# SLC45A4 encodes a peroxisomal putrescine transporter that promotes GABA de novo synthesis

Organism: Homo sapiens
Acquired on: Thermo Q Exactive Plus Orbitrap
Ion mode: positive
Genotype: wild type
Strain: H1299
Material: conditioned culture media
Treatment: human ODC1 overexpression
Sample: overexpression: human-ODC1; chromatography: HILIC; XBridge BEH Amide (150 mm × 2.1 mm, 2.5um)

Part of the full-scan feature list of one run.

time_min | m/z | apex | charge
5.88 | 247.167 | 7.4e5 | 1
5.88 | 552.911 | 3.4e5 | -
5.89 | 571.933 | 2.1e6 | 1
5.89 | 554.906 | 1.7e6 | 1
5.89 | 537.879 | 4.1e5 | 1
5.89 | 279.066 | 5.1e5 | -
5.89 | 569.937 | 4.1e5 | 1
5.90 | 131.118 | 2.9e5 | -
5.91 | 277.062 | 6.6e7 | 1
5.91 | 239.106 | 6.1e7 | 1
5.91 | 297.159 | 8.0e6 | 1
5.91 | 515.162 | 2.2e6 | 1
5.91 | 354.170 | 4.6e5 | 1
5.91 | 298.155 | 7.3e6 | -
5.91 | 477.205 | 2.7e6 | 1
5.91 | 194.118 | 3.7e5 | -
5.91 | 737.286 | 3.1e5 | 1
5.92 | 533.125 | 6.9e5 | 1
5.92 | 240.104 | 3.8e5 | -
5.93 | 318.080 | 3.2e5 | -
5.93 | 499.187 | 1.6e6 | 1
5.93 | 299.158 | 7.1e5 | -
5.93 | 326.150 | 4.6e5 | -
5.93 | 300.150 | 3.5e5 | -
5.95 | 261.088 | 2.2e7 | 1
5.95 | 302.115 | 1.0e6 | -
5.96 | 419.275 | 6.4e5 | -
5.96 | 115.087 | 6.0e5 | -
5.96 | 279.039 | 3.6e5 | -
6.02 | 208.044 | 7.5e5 | -
6.03 | 175.001 | 1.1e6 | -
6.03 | 89.035 | 4.2e5 | -
6.03 | 176.997 | 4.2e5 | -
6.06 | 283.070 | 5.7e5 | 1
6.08 | 146.165 | 2.1e7 | 1
6.08 | 151.197 | 1.4e6 | -
6.08 | 150.179 | 1.3e6 | -
6.08 | 129.139 | 1.2e6 | -
6.08 | 144.928 | 3.1e5 | -
6.09 | 152.203 | 5.1e6 | 1
6.09 | 222.005 | 1.1e6 | 1
6.10 | 168.946 | 1.0e6 | -
6.10 | 106.972 | 5.4e5 | -
6.10 | 120.967 | 3.9e5 | -
6.10 | 318.900 | 3.7e5 | -
6.10 | 274.910 | 3.5e5 | -
6.11 | 262.982 | 1.3e6 | -
6.11 | 234.918 | 1.0e6 | -
6.11 | 219.110 | 5.1e5 | -
6.11 | 296.918 | 4.8e5 | -
6.11 | 177.135 | 3.0e5 | -
6.11 | 299.110 | 5.2e5 | -
6.12 | 202.969 | 6.7e5 | -
6.12 | 176.055 | 3.3e5 | -
6.12 | 383.204 | 4.0e6 | 1
6.12 | 426.988 | 8.1e5 | -
6.12 | 282.950 | 7.9e5 | -
6.12 | 284.972 | 7.2e5 | -
6.12 | 337.105 | 7.2e5 | 1
6.13 | 140.068 | 3.8e6 | -
6.13 | 362.957 | 1.1e6 | -
6.13 | 105.027 | 7.2e5 | -
6.13 | 364.953 | 4.9e5 | -
6.13 | 358.945 | 2.9e5 | -
6.13 | 83.061 | 1.6e6 | -
6.13 | 344.985 | 1.1e6 | -
6.13 | 104.959 | 6.6e5 | -
6.13 | 268.862 | 3.1e5 | -
6.14 | 186.916 | 4.0e5 | -
6.15 | 144.985 | 6.0e5 | -
6.15 | 349.183 | 3.7e5 | -
6.15 | 622.952 | 1.7e6 | -
6.15 | 434.984 | 1.4e6 | -
6.15 | 704.954 | 1.2e6 | -
6.15 | 621.976 | 1.0e6 | -
6.15 | 105.027 | 9.5e5 | -
6.15 | 187.077 | 6.5e5 | -
6.15 | 662.475 | 5.3e5 | 2
6.15 | 868.958 | 4.8e5 | -
6.15 | 788.936 | 4.0e5 | 1
6.15 | 366.976 | 3.6e5 | -
6.15 | 521.928 | 3.5e5 | -
6.15 | 608.966 | 3.0e5 | -
6.16 | 105.043 | 3.1e6 | -
6.16 | 664.998 | 1.2e6 | 1
6.16 | 212.972 | 6.9e5 | -
6.16 | 444.961 | 6.0e5 | -
6.16 | 685.934 | 5.9e5 | -
6.16 | 852.965 | 3.2e5 | -
6.16 | 744.478 | 3.1e5 | -
6.16 | 829.004 | 4.1e5 | -
6.17 | 254.983 | 1.6e7 | -
6.17 | 435.009 | 1.5e6 | -
6.17 | 731.996 | 7.8e5 | -
6.17 | 468.946 | 5.2e5 | -
6.17 | 240.968 | 3.6e5 | -
6.17 | 416.987 | 3.0e5 | -
6.17 | 809.441 | 2.9e5 | 2
6.17 | 526.988 | 3.9e6 | 1
6.17 | 189.000 | 2.2e6 | 1
